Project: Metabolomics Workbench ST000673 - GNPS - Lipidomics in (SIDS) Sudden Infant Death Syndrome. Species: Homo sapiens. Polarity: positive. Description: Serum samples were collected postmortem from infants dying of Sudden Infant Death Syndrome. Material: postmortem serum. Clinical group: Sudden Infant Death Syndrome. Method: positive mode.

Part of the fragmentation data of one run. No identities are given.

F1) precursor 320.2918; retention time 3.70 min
strong (>30%): 320.2940
medium (5-30%): 98.9737 237.1663 303.1892
weak (<5%): 102.1309 159.0376 169.0770 237.0789 278.9621 285.1690

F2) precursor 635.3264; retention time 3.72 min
strong (>30%): 635.3267
medium (5-30%): 361.0931 467.1368 523.1988 579.2620 618.1725
weak (<5%): 219.1738 271.2027 573.1780 618.1930

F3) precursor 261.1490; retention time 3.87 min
strong (>30%): 98.9756 99.9806 158.9965 159.0345 159.9977
medium (5-30%): 140.0012 160.0379 178.0611 200.9717 220.1065

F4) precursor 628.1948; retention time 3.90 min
strong (>30%): 355.0695 371.1005 628.1940
medium (5-30%): 207.0327 223.0643 266.9981 281.0501 341.0180 429.0905 445.1188

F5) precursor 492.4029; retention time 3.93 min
strong (>30%): 102.1283 475.2979 492.4026
medium (5-30%): 251.0451 307.1081 363.1700 419.2372
weak (<5%): 100.1151 391.2791 433.2657

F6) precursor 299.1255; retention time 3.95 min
strong (>30%): 130.9402 187.0013 299.1299
medium (5-30%): 96.9530 153.0214 156.1017 243.0614 282.1435
weak (<5%): 57.0795 198.1172

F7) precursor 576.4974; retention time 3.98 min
strong (>30%): 559.4719 576.4900
medium (5-30%): 279.2314 541.4651
weak (<5%): 305.2483 429.3724 475.4003 523.4602 558.4847 559.3887

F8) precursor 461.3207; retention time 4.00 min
strong (>30%): 461.3272
medium (5-30%): 417.3331
weak (<5%): 341.2103 401.2299 417.3488 443.2726 443.3662

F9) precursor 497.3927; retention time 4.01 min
strong (>30%): 497.3992
medium (5-30%): 59.0647 184.0679 392.3416 414.2570
weak (<5%): 71.0893

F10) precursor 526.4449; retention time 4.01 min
strong (>30%): 88.1136 526.4448
medium (5-30%): 341.1788 473.4342 491.4424 509.4594
weak (<5%): 133.0869 207.1212 323.1700 509.3911

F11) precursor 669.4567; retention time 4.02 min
strong (>30%): 219.1731 279.0925 616.1783
medium (5-30%): 279.1960 413.2541 413.2731 460.2835 540.3099 596.3699 654.3801

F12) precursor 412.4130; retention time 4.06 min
strong (>30%): 88.1133 100.1142 395.3853
medium (5-30%): 88.0775 181.1245 241.1387 325.2817 377.3504 377.3738 395.3019

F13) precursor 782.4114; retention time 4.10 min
strong (>30%): 782.4178
medium (5-30%): 184.0743
weak (<5%): 414.2720 415.2156 577.5167 640.7769 723.4967 764.5209 764.5532 765.3640

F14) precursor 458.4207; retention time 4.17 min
strong (>30%): 88.1133 458.4221
medium (5-30%): 423.3300
weak (<5%): 81.0710 88.0792 383.2798 391.3529 405.3575 441.2163 441.3527

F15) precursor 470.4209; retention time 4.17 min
strong (>30%): 100.1136 470.4163
medium (5-30%): 88.1115 351.2577 410.2909 421.3587 453.3367
weak (<5%): 83.0886 89.0608 435.4158

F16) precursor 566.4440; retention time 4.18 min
strong (>30%): 369.3519 566.4445
medium (5-30%): 88.1134 531.4396
weak (<5%): 203.1736 205.1974 215.1763 243.2049 273.2744 549.4631

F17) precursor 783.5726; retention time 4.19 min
strong (>30%): 783.5732
medium (5-30%): 184.0720 393.2961 413.2640
weak (<5%): 185.0728 663.5494 701.3933 765.4838 765.5234 765.5620

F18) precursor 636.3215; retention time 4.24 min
strong (>30%): 619.2936
medium (5-30%): 589.2838 636.3208
weak (<5%): 117.0102 533.2225 563.2318

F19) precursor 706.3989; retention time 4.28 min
strong (>30%): 706.3978
medium (5-30%): 88.1129 184.0728 646.1804
weak (<5%): 413.2669 414.2912 644.1900 646.2957 664.1921 671.5508

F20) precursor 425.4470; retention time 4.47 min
strong (>30%): 88.1132
medium (5-30%): 88.0768 425.4457
weak (<5%): 239.1494 240.1537 408.3449

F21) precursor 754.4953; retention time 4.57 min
strong (>30%): 417.1607 754.4986
medium (5-30%): 132.1393 338.3436 696.4965
weak (<5%): 133.1422 613.3788 696.5292 737.5375

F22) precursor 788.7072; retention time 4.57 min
strong (>30%): 451.3764
medium (5-30%): 184.0726 337.2729 360.3306 599.4850 603.5334 771.5063 788.7080
weak (<5%): 185.0746 513.3498

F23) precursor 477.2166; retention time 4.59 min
strong (>30%): 279.1144 335.1768 361.0973 417.1600
medium (5-30%): 215.1429 223.0520 271.2065 305.0345
weak (<5%): 213.1629 477.2183

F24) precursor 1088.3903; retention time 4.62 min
strong (>30%): 616.1782
medium (5-30%): 451.3894 467.3736 468.3712 468.3910 638.3453 643.2839 644.2961 679.3649 1028.1674

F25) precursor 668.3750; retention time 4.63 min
strong (>30%): 627.3175 668.3719
medium (5-30%): 623.3157 645.3256
weak (<5%): 511.1887 567.2513 622.3113

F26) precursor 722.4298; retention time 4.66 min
strong (>30%): 621.3099 722.4246
medium (5-30%): 102.1286 509.1859
weak (<5%): 101.1083 279.1152 335.1776 433.1540 453.1236 565.2477

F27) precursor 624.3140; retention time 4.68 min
strong (>30%): 624.3188
medium (5-30%): 511.1909 512.1924 568.2568
weak (<5%): 281.1214 336.1803 455.1274 456.1295 510.1844 567.2537

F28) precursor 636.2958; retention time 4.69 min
strong (>30%): 509.1910 621.3068
medium (5-30%): 565.2195 619.2805 619.3226 622.3277
weak (<5%): 565.2397

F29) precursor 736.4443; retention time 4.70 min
strong (>30%): 116.1439 736.4445
medium (5-30%): 547.4729
weak (<5%): 74.0982 116.1088 184.0735 621.3068 623.3235 719.4924

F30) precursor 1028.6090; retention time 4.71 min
strong (>30%): 621.3090 638.3357
medium (5-30%): 509.1834 565.2458 1028.6128
weak (<5%): 335.1757 391.2843
